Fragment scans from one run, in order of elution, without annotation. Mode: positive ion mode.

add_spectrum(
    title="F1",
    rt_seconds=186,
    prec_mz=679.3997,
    mzs=[103.035, 117.086, 177.115, 178.110, 219.118, 221.133, 262.876, 309.188, 313.033, 322.742, 377.187, 408.118, 411.706, 425.185, 442.280, 601.273, 635.426, 675.366],
    intensities=[405, 415, 396, 410, 339, 999, 339, 603, 467, 349, 325, 316, 424, 368, 306, 532, 452, 415]
)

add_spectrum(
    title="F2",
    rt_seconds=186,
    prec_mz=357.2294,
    mzs=[89.061, 131.070, 133.085, 144.073, 157.995, 166.087, 177.107, 210.110, 221.135, 227.169, 277.112, 320.154, 321.130, 340.218, 340.719, 349.191, 351.203, 355.295],
    intensities=[162, 224, 999, 250, 171, 276, 259, 195, 155, 233, 212, 188, 209, 682, 159, 157, 295, 181]
)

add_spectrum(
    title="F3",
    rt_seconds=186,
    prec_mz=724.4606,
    mzs=[120.078, 131.070, 133.082, 178.111, 208.067, 222.142, 228.119, 236.858, 356.205, 406.892, 457.236, 520.040, 607.245, 671.599, 679.416, 680.413, 690.239, 724.469],
    intensities=[43, 68, 70, 55, 40, 45, 58, 70, 49, 48, 57, 52, 72, 43, 140, 46, 51, 999]
)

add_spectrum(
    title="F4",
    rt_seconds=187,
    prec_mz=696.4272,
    mzs=[89.057, 133.085, 164.919, 177.117, 178.116, 267.189, 367.944, 454.230, 581.282, 585.384, 660.156, 679.405, 680.414, 683.360, 690.496, 693.412, 694.392, 696.435],
    intensities=[63, 101, 17, 16, 34, 21, 22, 19, 24, 18, 18, 171, 144, 19, 17, 18, 20, 999]
)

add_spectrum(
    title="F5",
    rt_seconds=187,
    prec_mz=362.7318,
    mzs=[133.082, 195.116, 199.120, 234.083, 235.098, 291.193, 318.164, 327.285, 337.116, 343.202, 345.194, 346.134, 346.211, 348.087, 350.809, 359.366, 360.233, 361.210],
    intensities=[663, 442, 901, 606, 516, 672, 434, 598, 524, 434, 434, 434, 426, 811, 475, 459, 786, 999]
)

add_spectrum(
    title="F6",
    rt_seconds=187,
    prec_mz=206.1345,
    mzs=[76.072, 93.068, 99.080, 124.075, 125.087, 147.060, 170.113, 171.134, 172.101, 175.111, 186.960, 188.121, 189.111, 206.136],
    intensities=[102, 111, 134, 144, 108, 116, 165, 115, 99, 123, 111, 102, 264, 999]
)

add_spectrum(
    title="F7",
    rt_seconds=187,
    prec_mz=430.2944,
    mzs=[129.089, 130.090, 171.094, 191.114, 211.095, 219.160, 225.015, 226.111, 228.125, 249.132, 263.173, 285.169, 287.171, 397.150, 412.745, 413.276, 428.713, 430.299],
    intensities=[149, 165, 184, 142, 133, 166, 161, 200, 209, 137, 177, 165, 152, 151, 163, 999, 142, 235]
)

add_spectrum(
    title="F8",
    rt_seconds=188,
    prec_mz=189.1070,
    mzs=[93.078, 97.098, 107.085, 125.073, 125.093, 143.107, 153.087, 162.100, 165.121, 171.100, 172.036, 172.101, 173.112, 189.109],
    intensities=[93, 222, 81, 88, 182, 60, 64, 69, 50, 999, 149, 155, 47, 994]
)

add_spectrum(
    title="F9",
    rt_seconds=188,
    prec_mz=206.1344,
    mzs=[99.078, 103.057, 116.066, 120.077, 143.994, 170.118, 171.101, 171.140, 188.132, 189.112, 190.115, 206.137],
    intensities=[67, 49, 61, 57, 83, 68, 534, 66, 70, 229, 95, 999]
)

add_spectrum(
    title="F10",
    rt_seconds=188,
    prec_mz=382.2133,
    mzs=[89.057, 131.070, 133.088, 133.101, 144.075, 166.096, 177.112, 210.108, 219.124, 221.138, 232.129, 245.063, 267.048, 337.162, 359.700, 373.213, 373.711, 374.219],
    intensities=[523, 192, 262, 224, 220, 455, 645, 268, 190, 224, 443, 222, 220, 208, 177, 999, 447, 239]
)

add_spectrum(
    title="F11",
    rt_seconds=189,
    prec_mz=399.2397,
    mzs=[95.085, 196.017, 205.139, 211.092, 213.103, 220.163, 221.138, 230.136, 255.140, 283.181, 289.034, 328.125, 351.224, 380.150, 380.248, 382.215, 382.740, 394.238],
    intensities=[388, 242, 264, 999, 318, 235, 280, 235, 305, 360, 290, 216, 204, 372, 312, 232, 299, 312]
)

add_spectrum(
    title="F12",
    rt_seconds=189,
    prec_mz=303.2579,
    mzs=[113.062, 120.101, 125.062, 184.127, 184.167, 185.169, 191.037, 224.113, 225.009, 226.132, 241.968, 251.152, 259.238, 263.205, 268.083, 268.151, 303.262],
    intensities=[26, 42, 34, 28, 803, 159, 38, 26, 31, 29, 40, 27, 32, 33, 27, 37, 999]
)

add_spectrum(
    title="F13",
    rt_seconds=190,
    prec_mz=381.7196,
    mzs=[89.058, 133.086, 161.109, 177.110, 188.095, 195.119, 208.086, 254.144, 261.127, 275.064, 298.156, 303.133, 320.687, 329.182, 350.918, 359.174, 373.215, 373.705],
    intensities=[720, 692, 328, 870, 396, 461, 376, 384, 332, 295, 392, 328, 340, 332, 412, 490, 999, 582]
)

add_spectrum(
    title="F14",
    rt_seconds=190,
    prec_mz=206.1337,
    mzs=[76.074, 95.049, 102.053, 103.072, 109.061, 156.097, 160.067, 170.132, 171.101, 180.109, 188.128, 206.136],
    intensities=[175, 76, 73, 136, 84, 94, 51, 56, 71, 66, 165, 999]
)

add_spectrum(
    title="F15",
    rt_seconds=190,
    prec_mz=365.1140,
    mzs=[120.071, 121.041, 134.085, 178.117, 191.177, 211.032, 216.152, 219.108, 234.065, 243.138, 268.853, 271.165, 281.950, 292.159, 308.156, 322.023, 329.196, 347.177],
    intensities=[508, 536, 288, 367, 401, 694, 418, 339, 480, 999, 406, 316, 282, 333, 361, 310, 435, 299]
)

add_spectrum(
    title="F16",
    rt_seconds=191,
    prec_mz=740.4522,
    mzs=[103.035, 177.107, 187.133, 208.090, 245.042, 263.203, 372.982, 389.192, 417.139, 465.184, 510.771, 573.357, 625.094, 733.911, 737.327, 738.413, 738.546, 740.461],
    intensities=[270, 306, 210, 195, 228, 258, 198, 204, 219, 234, 291, 210, 249, 219, 213, 276, 216, 999]
)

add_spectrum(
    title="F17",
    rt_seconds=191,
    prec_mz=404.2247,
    mzs=[89.049, 133.085, 156.102, 165.089, 167.069, 173.082, 174.130, 193.079, 218.131, 219.116, 265.155, 283.168, 305.157, 306.189, 331.131, 350.215, 364.103, 394.243],
    intensities=[433, 666, 477, 411, 644, 539, 411, 411, 422, 422, 539, 455, 999, 411, 394, 483, 461, 738]
)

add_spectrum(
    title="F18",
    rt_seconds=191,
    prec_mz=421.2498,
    mzs=[89.058, 133.083, 158.960, 230.115, 262.995, 292.171, 304.145, 307.690, 323.196, 327.199, 350.232, 380.211, 392.209, 402.204, 404.732, 412.744, 413.248, 418.795],
    intensities=[517, 342, 287, 280, 363, 441, 318, 383, 431, 462, 414, 452, 383, 383, 304, 999, 564, 257]
)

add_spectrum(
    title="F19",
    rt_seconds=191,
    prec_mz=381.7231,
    mzs=[89.056, 129.055, 133.083, 175.091, 178.118, 205.006, 222.146, 265.171, 271.176, 272.129, 273.011, 284.130, 287.168, 315.198, 319.162, 363.176, 365.812, 366.173],
    intensities=[416, 545, 999, 358, 241, 308, 346, 466, 375, 237, 225, 266, 425, 420, 262, 316, 246, 275]
)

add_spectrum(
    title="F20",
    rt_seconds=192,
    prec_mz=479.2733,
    mzs=[151.095, 164.931, 226.106, 228.107, 261.061, 297.185, 316.182, 321.056, 360.700, 373.154, 386.237, 400.176, 459.276, 460.670, 461.354, 476.513, 477.268, 479.278],
    intensities=[105, 56, 66, 62, 56, 61, 62, 51, 69, 50, 54, 85, 57, 72, 83, 47, 79, 999]
)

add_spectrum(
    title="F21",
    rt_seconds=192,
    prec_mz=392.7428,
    mzs=[89.058, 131.067, 133.083, 134.092, 155.099, 164.105, 166.086, 177.110, 221.138, 243.149, 243.210, 265.158, 287.183, 318.200, 333.062, 384.230, 384.739, 391.191],
    intensities=[933, 126, 999, 128, 323, 98, 132, 379, 137, 415, 107, 117, 133, 103, 96, 144, 313, 134]
)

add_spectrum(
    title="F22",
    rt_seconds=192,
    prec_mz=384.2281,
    mzs=[89.056, 89.083, 103.040, 111.041, 117.052, 133.083, 155.093, 177.110, 178.096, 186.038, 188.128, 199.124, 205.138, 228.116, 283.164, 317.181, 340.925, 353.206],
    intensities=[844, 126, 152, 126, 131, 999, 168, 739, 163, 137, 120, 137, 187, 120, 211, 133, 144, 125]
)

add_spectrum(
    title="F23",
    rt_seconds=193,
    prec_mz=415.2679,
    mzs=[127.008, 133.087, 177.115, 178.118, 180.990, 183.171, 217.117, 228.125, 266.174, 295.203, 342.196, 357.104, 374.090, 394.241, 395.121, 412.026, 413.100, 413.278],
    intensities=[265, 999, 419, 181, 188, 282, 218, 194, 302, 221, 265, 238, 194, 235, 205, 211, 258, 295]
)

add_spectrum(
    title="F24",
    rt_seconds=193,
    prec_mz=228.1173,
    mzs=[89.023, 114.089, 141.067, 169.046, 196.059, 210.137, 228.120],
    intensities=[140, 135, 140, 122, 78, 71, 999]
)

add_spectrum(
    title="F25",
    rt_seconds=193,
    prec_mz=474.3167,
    mzs=[89.057, 107.963, 133.084, 134.087, 175.089, 226.107, 269.138, 288.071, 301.124, 311.075, 317.953, 322.754, 353.075, 356.200, 445.764, 449.183, 457.293, 471.272],
    intensities=[999, 453, 734, 534, 488, 528, 637, 465, 476, 362, 436, 557, 488, 385, 620, 442, 810, 327]
)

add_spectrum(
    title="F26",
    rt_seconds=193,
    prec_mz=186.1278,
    mzs=[127.088, 135.006, 145.079, 145.103, 146.094, 158.114, 163.115, 164.116, 165.124, 168.092, 181.124],
    intensities=[345, 290, 395, 455, 95, 280, 999, 410, 400, 414, 275]
)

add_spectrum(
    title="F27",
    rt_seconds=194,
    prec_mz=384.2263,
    mzs=[89.058, 117.097, 133.086, 147.105, 149.102, 162.117, 164.063, 175.094, 177.112, 208.086, 218.138, 313.186, 339.419, 348.114, 354.221, 374.766, 382.114, 382.221],
    intensities=[999, 142, 248, 169, 131, 139, 168, 174, 235, 194, 156, 179, 137, 137, 210, 171, 134, 203]
)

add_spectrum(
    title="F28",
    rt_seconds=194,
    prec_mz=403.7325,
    mzs=[90.062, 103.032, 151.105, 175.108, 188.104, 193.045, 193.088, 222.142, 232.123, 255.143, 324.046, 338.964, 369.190, 384.237, 384.295, 387.172, 395.230, 402.197],
    intensities=[729, 871, 586, 646, 556, 563, 721, 556, 736, 601, 556, 593, 691, 759, 729, 563, 999, 691]
)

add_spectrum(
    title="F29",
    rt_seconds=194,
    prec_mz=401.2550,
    mzs=[103.037, 103.076, 111.075, 117.091, 133.085, 147.061, 147.101, 161.111, 173.076, 193.046, 207.116, 223.134, 250.175, 351.214, 353.229, 383.263, 386.141, 393.711],
    intensities=[609, 999, 479, 595, 349, 294, 602, 329, 366, 257, 325, 287, 270, 298, 263, 489, 318, 329]
)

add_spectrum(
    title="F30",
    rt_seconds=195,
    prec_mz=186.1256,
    mzs=[142.088, 143.086, 145.101, 161.961, 163.111, 163.137, 167.103, 169.086, 172.220, 186.128],
    intensities=[440, 299, 935, 239, 717, 367, 312, 427, 56, 999]
)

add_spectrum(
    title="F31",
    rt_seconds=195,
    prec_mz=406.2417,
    mzs=[87.041, 89.058, 131.068, 133.085, 133.109, 151.095, 175.092, 176.105, 177.109, 177.138, 193.050, 194.048, 221.135, 239.146, 301.143, 387.152, 389.172, 406.243],
    intensities=[232, 999, 97, 789, 68, 114, 132, 80, 660, 121, 409, 151, 216, 75, 73, 128, 95, 182]
)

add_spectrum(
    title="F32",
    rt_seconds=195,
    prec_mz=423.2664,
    mzs=[89.064, 103.039, 124.080, 133.083, 134.088, 155.096, 166.091, 177.122, 210.114, 221.133, 233.069, 403.227, 406.236, 407.054, 414.763, 417.237, 418.243, 421.216],
    intensities=[305, 211, 320, 861, 207, 276, 217, 207, 215, 519, 213, 284, 251, 213, 656, 999, 209, 226]
)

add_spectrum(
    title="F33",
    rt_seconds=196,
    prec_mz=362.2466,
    mzs=[109.101, 150.116, 161.163, 215.175, 233.188, 239.164, 243.152, 251.199, 252.196, 269.207, 280.044, 308.222, 326.231, 327.232, 344.241, 345.245, 347.159, 362.248],
    intensities=[56, 48, 54, 78, 86, 50, 54, 208, 69, 51, 60, 279, 999, 183, 175, 80, 57, 123]
)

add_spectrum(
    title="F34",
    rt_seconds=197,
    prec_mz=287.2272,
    mzs=[128.105, 169.101, 183.857, 184.167, 185.173, 228.117, 241.011],
    intensities=[172, 119, 76, 999, 228, 78, 149]
)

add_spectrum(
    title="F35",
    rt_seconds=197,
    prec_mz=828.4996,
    mzs=[133.083, 206.141, 221.013, 233.861, 277.120, 319.073, 323.150, 423.214, 483.103, 502.128, 510.191, 527.033, 620.686, 702.461, 719.856, 749.446, 770.086, 811.527],
    intensities=[576, 584, 644, 500, 449, 483, 474, 584, 694, 440, 500, 635, 466, 999, 694, 440, 533, 703]
)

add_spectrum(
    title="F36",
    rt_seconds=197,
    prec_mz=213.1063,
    mzs=[150.899, 177.121, 195.126, 213.107],
    intensities=[171, 96, 277, 999]
)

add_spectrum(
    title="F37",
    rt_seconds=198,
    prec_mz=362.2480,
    mzs=[76.037, 113.096, 116.069, 191.030, 195.098, 215.176, 223.141, 240.159, 243.170, 251.204, 252.211, 291.195, 308.224, 326.231, 327.234, 327.376, 344.232, 360.166],
    intensities=[75, 122, 64, 71, 78, 119, 63, 62, 93, 128, 64, 61, 237, 999, 174, 67, 77, 62]
)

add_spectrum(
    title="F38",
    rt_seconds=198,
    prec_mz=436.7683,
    mzs=[87.043, 89.057, 89.089, 90.061, 133.085, 134.087, 159.101, 166.092, 177.108, 188.079, 219.120, 221.135, 232.134, 265.184, 397.238, 403.719, 406.224, 435.213],
    intensities=[138, 886, 167, 124, 916, 290, 160, 149, 999, 200, 156, 249, 130, 145, 148, 133, 137, 229]
)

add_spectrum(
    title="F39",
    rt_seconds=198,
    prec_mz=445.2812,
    mzs=[89.058, 124.079, 133.085, 147.097, 177.111, 188.106, 218.088, 221.136, 243.156, 254.074, 263.178, 311.227, 427.294, 428.263, 436.776, 437.274, 439.261, 439.749],
    intensities=[382, 107, 999, 216, 530, 148, 105, 183, 144, 106, 113, 107, 232, 452, 567, 391, 107, 163]
)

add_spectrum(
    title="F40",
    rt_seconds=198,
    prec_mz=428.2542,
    mzs=[87.048, 89.060, 90.061, 115.074, 119.104, 133.083, 155.095, 177.110, 177.137, 192.099, 205.134, 219.149, 221.137, 235.150, 266.148, 351.239, 369.250, 413.192],
    intensities=[113, 431, 84, 116, 94, 999, 232, 268, 106, 92, 131, 85, 149, 133, 107, 134, 87, 94]
)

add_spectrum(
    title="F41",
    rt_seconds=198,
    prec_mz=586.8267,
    mzs=[97.058, 133.089, 177.119, 191.142, 221.138, 233.068, 294.158, 321.135, 349.195, 393.212, 393.753, 459.273, 495.174, 534.302, 575.843, 576.348, 578.320, 585.326],
    intensities=[561, 736, 505, 407, 458, 500, 438, 407, 999, 572, 520, 613, 484, 448, 922, 572, 902, 412]
)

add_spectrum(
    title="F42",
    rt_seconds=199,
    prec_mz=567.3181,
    mzs=[87.043, 89.058, 111.039, 133.083, 143.067, 155.068, 248.114, 269.158, 283.173, 305.152, 343.074, 349.194, 368.040, 385.225, 467.182, 474.276, 514.624, 567.317],
    intensities=[365, 351, 384, 583, 333, 416, 365, 430, 694, 402, 379, 398, 486, 333, 356, 375, 347, 999]
)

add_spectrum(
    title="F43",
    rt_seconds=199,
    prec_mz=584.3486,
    mzs=[89.054, 131.065, 133.083, 177.110, 195.117, 211.073, 265.132, 340.210, 346.028, 413.040, 437.252, 459.126, 506.275, 511.177, 529.254, 567.331, 578.323, 578.814],
    intensities=[459, 358, 999, 385, 291, 361, 245, 330, 381, 264, 291, 280, 264, 284, 295, 490, 898, 408]
)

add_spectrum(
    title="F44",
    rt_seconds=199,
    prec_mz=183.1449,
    mzs=[141.956, 156.135, 157.139, 159.966, 161.096, 183.147],
    intensities=[91, 999, 123, 39, 36, 820]
)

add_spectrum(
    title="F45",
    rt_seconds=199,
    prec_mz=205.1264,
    mzs=[127.109, 144.996, 178.118, 186.109, 188.127, 205.127],
    intensities=[37, 62, 145, 123, 66, 999]
)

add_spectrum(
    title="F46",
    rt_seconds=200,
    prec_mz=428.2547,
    mzs=[102.066, 131.068, 133.082, 147.100, 148.107, 177.109, 188.130, 193.045, 195.129, 208.127, 237.077, 243.119, 243.150, 249.146, 366.253, 403.885, 423.228, 426.721],
    intensities=[468, 179, 999, 608, 173, 662, 158, 177, 179, 196, 312, 147, 209, 139, 203, 149, 156, 211]
)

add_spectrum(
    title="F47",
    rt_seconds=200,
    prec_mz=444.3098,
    mzs=[89.053, 103.046, 103.074, 131.066, 148.102, 177.106, 178.070, 191.087, 193.052, 199.034, 205.140, 250.176, 258.124, 338.027, 378.986, 427.291, 428.293, 436.768],
    intensities=[178, 193, 511, 133, 121, 197, 195, 152, 133, 164, 136, 119, 121, 148, 129, 999, 231, 371]
)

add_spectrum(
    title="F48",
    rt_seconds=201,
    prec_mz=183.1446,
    mzs=[97.965, 100.081, 103.096, 115.056, 131.976, 138.994, 141.962, 143.087, 143.996, 154.990, 156.136, 157.138, 158.143, 159.970, 161.099, 162.125, 167.138, 183.148],
    intensities=[45, 32, 37, 55, 52, 37, 153, 51, 34, 32, 999, 91, 42, 131, 85, 37, 31, 972]
)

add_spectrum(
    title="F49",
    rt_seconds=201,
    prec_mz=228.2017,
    mzs=[105.070, 127.117, 129.054, 149.057, 183.148, 185.926, 211.007, 211.064, 211.131, 228.203],
    intensities=[419, 424, 395, 224, 999, 346, 419, 292, 288, 731]
)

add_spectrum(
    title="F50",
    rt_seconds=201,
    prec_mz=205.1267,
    mzs=[124.077, 132.940, 174.108, 175.085, 178.119, 188.127, 205.128],
    intensities=[126, 169, 156, 35, 109, 340, 999]
)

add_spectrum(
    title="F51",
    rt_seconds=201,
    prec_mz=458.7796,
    mzs=[89.057, 95.093, 133.083, 177.112, 208.127, 210.124, 221.136, 223.148, 239.152, 245.083, 265.162, 283.167, 340.023, 397.243, 441.273, 443.016, 450.264, 457.235],
    intensities=[315, 80, 999, 500, 93, 72, 395, 70, 70, 69, 83, 97, 62, 148, 142, 67, 172, 64]
)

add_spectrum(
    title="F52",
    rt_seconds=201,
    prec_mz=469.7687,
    mzs=[89.061, 102.065, 124.079, 133.084, 177.108, 188.099, 191.154, 199.116, 221.137, 232.125, 254.141, 393.203, 444.535, 450.772, 451.272, 461.269, 462.268, 465.564],
    intensities=[89, 126, 92, 999, 144, 108, 92, 92, 249, 165, 146, 131, 116, 144, 91, 245, 90, 95]
)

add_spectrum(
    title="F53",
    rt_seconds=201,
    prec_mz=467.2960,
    mzs=[89.055, 124.078, 133.085, 134.083, 166.021, 175.092, 177.109, 217.140, 228.113, 232.136, 233.074, 275.152, 283.185, 428.254, 458.771, 459.795, 461.271, 461.770],
    intensities=[594, 217, 999, 226, 199, 204, 292, 217, 202, 246, 206, 208, 268, 250, 306, 297, 507, 277]
)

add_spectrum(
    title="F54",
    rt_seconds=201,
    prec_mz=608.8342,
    mzs=[121.062, 131.073, 133.086, 177.112, 218.091, 251.945, 331.170, 398.008, 403.733, 406.193, 422.945, 425.740, 470.275, 566.307, 597.864, 600.327, 606.412, 608.836],
    intensities=[351, 441, 999, 570, 373, 351, 356, 347, 467, 493, 390, 381, 394, 377, 583, 904, 622, 613]
)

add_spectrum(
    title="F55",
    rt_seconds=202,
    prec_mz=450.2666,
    mzs=[89.060, 130.087, 133.082, 133.097, 177.111, 193.042, 199.134, 229.032, 237.067, 265.162, 266.111, 272.152, 285.110, 310.192, 389.155, 425.209, 431.188, 450.273],
    intensities=[216, 282, 999, 515, 733, 264, 273, 187, 198, 198, 174, 198, 180, 255, 187, 225, 225, 198]
)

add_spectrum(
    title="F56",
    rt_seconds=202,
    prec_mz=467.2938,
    mzs=[89.043, 90.061, 103.038, 133.085, 147.092, 177.115, 195.099, 221.137, 262.109, 263.141, 277.045, 349.019, 409.151, 450.311, 450.781, 459.281, 464.331, 465.257],
    intensities=[351, 328, 637, 999, 351, 490, 328, 494, 320, 324, 347, 340, 336, 420, 424, 351, 378, 336]
)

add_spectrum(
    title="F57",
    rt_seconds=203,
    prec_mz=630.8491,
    mzs=[89.057, 133.086, 199.101, 239.146, 331.173, 349.184, 481.256, 492.284, 586.314, 611.853, 619.874, 620.367, 621.377, 622.351, 622.849, 628.376, 629.271, 630.845],
    intensities=[939, 999, 724, 515, 824, 579, 584, 529, 579, 515, 679, 904, 729, 874, 559, 824, 774, 929]
)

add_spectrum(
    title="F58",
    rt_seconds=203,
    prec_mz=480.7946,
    mzs=[89.058, 131.071, 133.084, 175.094, 177.109, 195.119, 199.127, 221.137, 228.121, 248.095, 265.158, 274.183, 283.176, 309.186, 327.199, 472.294, 478.220, 479.239],
    intensities=[568, 114, 999, 123, 885, 108, 205, 301, 118, 90, 162, 117, 162, 139, 131, 154, 96, 220]
)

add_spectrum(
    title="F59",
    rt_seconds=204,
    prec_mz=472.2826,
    mzs=[89.056, 90.060, 101.055, 102.067, 117.068, 117.088, 131.066, 133.084, 147.098, 155.096, 177.111, 199.128, 205.139, 220.138, 221.137, 228.115, 435.241, 458.115],
    intensities=[388, 259, 90, 94, 112, 128, 196, 999, 96, 173, 218, 127, 93, 107, 441, 106, 104, 87]
)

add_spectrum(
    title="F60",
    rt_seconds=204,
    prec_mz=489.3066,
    mzs=[89.058, 133.086, 147.098, 175.100, 177.109, 191.121, 193.054, 221.143, 243.113, 265.163, 396.273, 408.132, 471.254, 471.310, 480.794, 481.297, 483.274, 487.241],
    intensities=[184, 999, 331, 130, 265, 133, 369, 231, 130, 273, 152, 135, 130, 719, 559, 201, 227, 186]
)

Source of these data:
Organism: Homo sapiens
MS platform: maXis
Preparation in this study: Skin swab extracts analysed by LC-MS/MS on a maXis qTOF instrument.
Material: skin swab extract
Dataset: skin swabs
MassIVE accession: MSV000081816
